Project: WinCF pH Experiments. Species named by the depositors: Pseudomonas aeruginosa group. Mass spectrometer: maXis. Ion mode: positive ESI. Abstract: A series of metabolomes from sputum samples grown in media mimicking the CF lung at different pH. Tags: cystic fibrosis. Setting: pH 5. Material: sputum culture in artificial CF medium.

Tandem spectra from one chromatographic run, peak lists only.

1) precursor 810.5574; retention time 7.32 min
MZ = [86.0921, 133.0834, 147.0756, 184.0724, 185.0777, 265.1532, 305.2063, 309.1851, 381.3445, 808.6532]
rel_int = [0.186, 0.186, 0.129, 1.000, 0.123, 0.133, 0.133, 0.122, 0.114, 0.153]

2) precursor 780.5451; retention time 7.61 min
MZ = [126.0674, 182.8616, 183.1359, 184.0725, 258.2108, 503.2632, 597.4885, 721.4625, 721.5092, 780.5535]
rel_int = [0.150, 0.152, 0.150, 1.000, 0.189, 0.150, 0.199, 0.206, 0.182, 0.166]

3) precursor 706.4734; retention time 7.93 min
MZ = [133.0872, 184.0735, 185.0746, 247.2048, 284.8863, 291.2318, 292.2366, 343.2206, 407.2693, 706.4708]
rel_int = [0.163, 1.000, 0.304, 0.184, 0.106, 0.217, 0.128, 0.119, 0.142, 0.107]

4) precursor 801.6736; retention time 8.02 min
MZ = [184.0721, 185.0739, 252.2614, 264.2664, 265.2712, 282.2799, 602.5823, 604.5948, 620.5977, 782.6531]
rel_int = [1.000, 0.061, 0.060, 0.280, 0.101, 0.072, 0.224, 0.068, 0.091, 0.081]

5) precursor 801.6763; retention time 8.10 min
MZ = [184.0723, 185.0786, 264.2674, 265.2732, 282.2741, 602.5820, 603.5891, 621.6053, 782.6456, 801.6821]
rel_int = [1.000, 0.159, 0.169, 0.100, 0.068, 0.133, 0.065, 0.127, 0.077, 0.065]

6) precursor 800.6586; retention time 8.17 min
MZ = [184.0725, 252.2707, 264.2685, 265.2696, 356.3484, 602.5811, 603.5892, 620.5953, 621.5971, 782.6430]
rel_int = [1.000, 0.097, 0.184, 0.073, 0.083, 0.266, 0.084, 0.223, 0.102, 0.126]

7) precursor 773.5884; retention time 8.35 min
MZ = [120.0873, 184.0733, 187.0823, 341.3099, 342.3039, 385.2878, 628.5370, 629.5360, 630.5649, 773.5964]
rel_int = [0.064, 1.000, 0.053, 0.057, 0.093, 0.060, 0.245, 0.116, 0.077, 0.066]

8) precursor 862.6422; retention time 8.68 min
MZ = [184.0710, 204.0870, 392.2990, 465.2534, 476.4117, 601.5245, 603.5388, 604.5175, 664.6096, 862.6496]
rel_int = [1.000, 0.265, 0.133, 0.128, 0.142, 0.128, 0.146, 0.194, 0.164, 0.173]

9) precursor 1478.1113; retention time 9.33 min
MZ = [183.1225, 184.0766, 366.1388, 747.6359, 758.6007, 759.5647, 760.5873, 761.5859, 762.5905, 787.5999]
rel_int = [0.085, 0.212, 0.085, 0.098, 0.093, 0.196, 1.000, 0.419, 0.234, 0.088]

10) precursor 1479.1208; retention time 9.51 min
MZ = [162.1795, 184.0735, 453.8638, 632.2128, 735.5876, 760.5842, 760.7158, 761.5891, 762.5885, 764.6259]
rel_int = [0.048, 0.087, 0.053, 0.065, 0.069, 1.000, 0.073, 0.488, 0.167, 0.063]

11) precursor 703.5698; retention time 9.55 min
MZ = [124.9985, 145.1391, 155.8875, 184.0715, 247.2049, 379.3174, 389.3049, 406.3126, 410.3938, 561.5319]
rel_int = [0.120, 0.110, 0.104, 1.000, 0.107, 0.150, 0.131, 0.123, 0.115, 0.139]

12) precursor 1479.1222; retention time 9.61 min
MZ = [184.0766, 731.5971, 734.5695, 757.5414, 760.5867, 760.6941, 761.5901, 762.5934, 763.5890, 763.6979]
rel_int = [0.069, 0.052, 0.069, 0.059, 1.000, 0.105, 0.435, 0.153, 0.095, 0.059]

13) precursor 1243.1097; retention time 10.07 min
MZ = [184.0706, 262.0422, 389.3321, 760.5845, 761.5913, 762.5978, 782.5612, 783.5691, 784.5817, 809.6204]
rel_int = [0.442, 0.110, 0.124, 1.000, 0.613, 0.136, 0.178, 0.110, 0.136, 0.113]

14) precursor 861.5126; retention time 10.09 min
MZ = [86.0941, 184.0727, 268.0057, 283.0212, 283.9996, 322.0135, 577.5158, 603.5389, 760.5948, 761.5803]
rel_int = [0.139, 1.000, 0.168, 0.118, 0.588, 0.209, 0.174, 0.155, 0.196, 0.126]

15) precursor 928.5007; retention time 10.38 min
MZ = [124.0844, 184.0705, 227.1949, 709.7716, 723.4686, 760.5793, 761.5860, 782.5652, 882.4893, 883.4867]
rel_int = [0.171, 1.000, 0.175, 0.190, 0.190, 0.692, 0.486, 0.462, 0.199, 0.204]

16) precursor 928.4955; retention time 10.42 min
MZ = [184.0732, 305.9816, 488.3789, 510.5670, 760.5844, 761.5855, 762.5867, 782.5656, 783.5722, 925.7810]
rel_int = [1.000, 0.171, 0.165, 0.160, 0.387, 0.156, 0.165, 0.334, 0.196, 0.149]

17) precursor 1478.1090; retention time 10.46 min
MZ = [184.0699, 732.6342, 734.5737, 735.5607, 757.5495, 760.5817, 761.5876, 762.5924, 787.5960, 973.7798]
rel_int = [0.046, 0.043, 0.108, 0.120, 0.051, 1.000, 0.378, 0.140, 0.041, 0.048]

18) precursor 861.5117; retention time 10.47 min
MZ = [184.0708, 265.9852, 284.0019, 284.9992, 322.0101, 577.5136, 603.5343, 760.5753, 761.5829, 859.8443]
rel_int = [1.000, 0.263, 0.331, 0.176, 0.186, 0.160, 0.215, 0.303, 0.428, 0.232]

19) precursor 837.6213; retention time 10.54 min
MZ = [184.0733, 185.0775, 186.0747, 191.1249, 279.1485, 403.3529, 561.4772, 782.5812, 833.7039, 835.5863]
rel_int = [1.000, 0.116, 0.082, 0.082, 0.125, 0.106, 0.097, 0.096, 0.117, 0.105]

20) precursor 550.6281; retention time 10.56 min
MZ = [153.1323, 226.2240, 254.2810, 282.3094, 283.2650, 297.2200, 320.8345, 464.5131, 547.3885, 550.6264]
rel_int = [0.133, 0.137, 0.205, 0.141, 0.147, 0.161, 0.131, 0.177, 0.217, 1.000]

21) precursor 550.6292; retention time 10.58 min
MZ = [101.0723, 166.0987, 256.2644, 305.2032, 369.3718, 464.5120, 499.9294, 510.5670, 547.3145, 550.6255]
rel_int = [0.099, 0.092, 0.151, 0.083, 0.082, 0.094, 0.085, 0.095, 0.090, 1.000]

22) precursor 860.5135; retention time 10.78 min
MZ = [184.0726, 197.1383, 268.0039, 283.9977, 285.0026, 322.0150, 482.5344, 577.5106, 760.5899, 858.8475]
rel_int = [1.000, 0.170, 0.494, 0.199, 0.156, 0.221, 0.174, 0.279, 0.221, 0.283]

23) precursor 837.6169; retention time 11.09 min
MZ = [133.0919, 184.0736, 186.0749, 265.1668, 283.0180, 677.0029, 777.5856, 782.5632, 835.8433, 837.6229]
rel_int = [0.060, 1.000, 0.071, 0.053, 0.067, 0.053, 0.050, 0.083, 0.072, 0.096]

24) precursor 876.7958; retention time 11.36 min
MZ = [184.0724, 264.2351, 284.0003, 575.5068, 576.5092, 577.5191, 578.5271, 579.5291, 603.5320, 604.5370]
rel_int = [0.775, 0.326, 0.592, 0.582, 0.457, 1.000, 0.362, 0.471, 0.804, 0.360]

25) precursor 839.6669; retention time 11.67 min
MZ = [184.0728, 264.2694, 279.0834, 308.1450, 642.6189, 780.5837, 782.5663, 837.6301, 837.6489, 839.6627]
rel_int = [1.000, 0.072, 0.120, 0.068, 0.081, 0.079, 0.135, 0.090, 0.093, 0.096]

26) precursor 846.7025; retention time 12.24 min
MZ = [184.0712, 185.0747, 298.1347, 648.6216, 666.6392, 684.6356, 782.5460, 782.5668, 844.7719, 846.7110]
rel_int = [1.000, 0.207, 0.174, 0.172, 0.219, 0.367, 0.188, 0.184, 0.168, 0.236]

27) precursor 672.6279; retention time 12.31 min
MZ = [89.0576, 97.0737, 138.0696, 138.1023, 166.1196, 215.1312, 261.1749, 309.1408, 403.3180, 672.6321]
rel_int = [0.096, 0.086, 0.115, 0.107, 0.101, 0.086, 0.086, 0.089, 0.086, 1.000]

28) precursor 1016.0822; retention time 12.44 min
MZ = [132.0997, 480.5136, 481.5167, 482.5260, 536.5751, 537.5818, 538.5836, 879.7652, 881.7694, 882.7492]
rel_int = [0.086, 0.837, 0.277, 0.395, 1.000, 0.553, 0.192, 0.110, 0.099, 0.093]

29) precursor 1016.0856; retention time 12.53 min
MZ = [480.5134, 481.5163, 482.5251, 536.5771, 537.5818, 538.5846]
rel_int = [0.674, 0.330, 0.099, 1.000, 0.357, 0.095]

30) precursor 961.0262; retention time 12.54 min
MZ = [132.0993, 184.0738, 480.5138, 481.5169, 482.5269, 536.5771, 958.7905]
rel_int = [0.045, 0.045, 1.000, 0.339, 0.184, 0.042, 0.041]

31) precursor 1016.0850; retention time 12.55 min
MZ = [480.5149, 481.5193, 482.5241, 536.5775, 536.6435, 537.5800, 537.6895, 538.5807, 880.7585, 881.7571]
rel_int = [0.894, 0.318, 0.070, 1.000, 0.041, 0.301, 0.041, 0.081, 0.040, 0.063]

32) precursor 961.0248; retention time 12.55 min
MZ = [480.5160, 481.5181, 482.5247, 483.5273]
rel_int = [1.000, 0.366, 0.157, 0.046]

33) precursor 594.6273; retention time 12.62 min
MZ = [252.2687, 254.2830, 264.2690, 265.2732, 266.2772, 282.2776, 283.2851, 292.2977, 480.5104, 480.5700]
rel_int = [0.185, 0.123, 1.000, 0.364, 0.108, 0.269, 0.111, 0.165, 0.140, 0.111]

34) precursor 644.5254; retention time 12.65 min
MZ = [95.0837, 165.0970, 166.0974, 212.0274, 264.2657, 590.3142, 597.5664, 641.5432, 642.5714, 644.5294]
rel_int = [0.284, 0.268, 0.386, 0.280, 0.577, 0.301, 0.431, 0.333, 0.406, 1.000]

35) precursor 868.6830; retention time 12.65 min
MZ = [86.0919, 107.0820, 184.0707, 280.2279, 333.2749, 335.2520, 362.4312, 480.5157, 601.5137, 868.6812]
rel_int = [0.190, 0.196, 0.331, 0.272, 0.196, 0.230, 0.182, 0.213, 0.202, 1.000]

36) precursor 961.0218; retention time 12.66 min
MZ = [480.5145, 481.5168, 482.5257]
rel_int = [1.000, 0.389, 0.105]

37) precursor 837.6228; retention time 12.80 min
MZ = [123.1122, 184.0733, 185.0763, 536.5715, 537.5825, 556.6505, 656.6197, 778.6049, 780.5837, 837.6248]
rel_int = [0.151, 1.000, 0.325, 0.142, 0.211, 0.144, 0.144, 0.228, 0.272, 0.179]

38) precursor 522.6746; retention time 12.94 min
MZ = [95.0981, 109.0408, 139.1077, 254.3217, 272.3298, 359.1553, 381.3830, 480.5783, 481.3548, 522.6741]
rel_int = [0.028, 0.025, 0.025, 0.028, 0.029, 0.027, 0.029, 0.072, 0.034, 1.000]

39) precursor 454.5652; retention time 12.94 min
MZ = [113.0841, 125.1615, 147.1385, 149.0545, 226.2825, 230.2811, 239.1877, 254.3201, 282.3526, 452.5494]
rel_int = [0.381, 0.437, 0.335, 0.405, 0.758, 0.516, 0.354, 1.000, 0.525, 0.395]

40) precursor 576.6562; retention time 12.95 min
MZ = [95.1000, 144.1396, 232.1412, 252.8342, 254.3175, 264.3076, 282.3215, 536.6542, 537.6627, 574.6207]
rel_int = [0.166, 0.171, 0.173, 0.166, 0.250, 0.252, 0.279, 1.000, 0.478, 0.180]

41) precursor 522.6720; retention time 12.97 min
MZ = [83.0950, 124.1038, 211.2547, 301.1903, 370.1171, 403.3793, 463.3547, 480.5842, 520.4566, 522.6722]
rel_int = [0.022, 0.046, 0.020, 0.023, 0.023, 0.021, 0.021, 0.024, 0.020, 1.000]

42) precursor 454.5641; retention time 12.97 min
MZ = [154.0292, 199.2511, 202.2531, 211.9430, 226.2842, 227.2857, 228.1956, 254.3170, 258.3184, 396.0306]
rel_int = [0.439, 0.419, 0.419, 0.459, 0.750, 0.716, 0.406, 1.000, 0.406, 0.426]

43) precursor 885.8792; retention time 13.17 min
MZ = [184.1438, 283.1259, 443.4426, 603.7613, 627.7712, 628.7718, 786.8920, 882.0880, 883.0887, 885.8831]
rel_int = [0.287, 1.000, 0.234, 0.351, 0.347, 0.280, 0.244, 0.345, 0.224, 0.653]

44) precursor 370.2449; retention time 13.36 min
MZ = [89.0723, 124.0857, 148.0871, 165.1123, 191.0862, 192.0794, 206.1441, 230.1363, 334.8851, 351.1641]
rel_int = [0.081, 1.000, 0.173, 0.075, 0.084, 0.076, 0.107, 0.097, 0.083, 0.080]

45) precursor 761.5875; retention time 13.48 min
MZ = [152.1550, 154.0267, 184.0726, 215.9187, 366.1469, 546.3384, 600.0007, 603.7509, 636.7789, 717.9513]
rel_int = [0.111, 0.118, 1.000, 0.123, 0.128, 0.128, 0.116, 0.116, 0.122, 0.128]
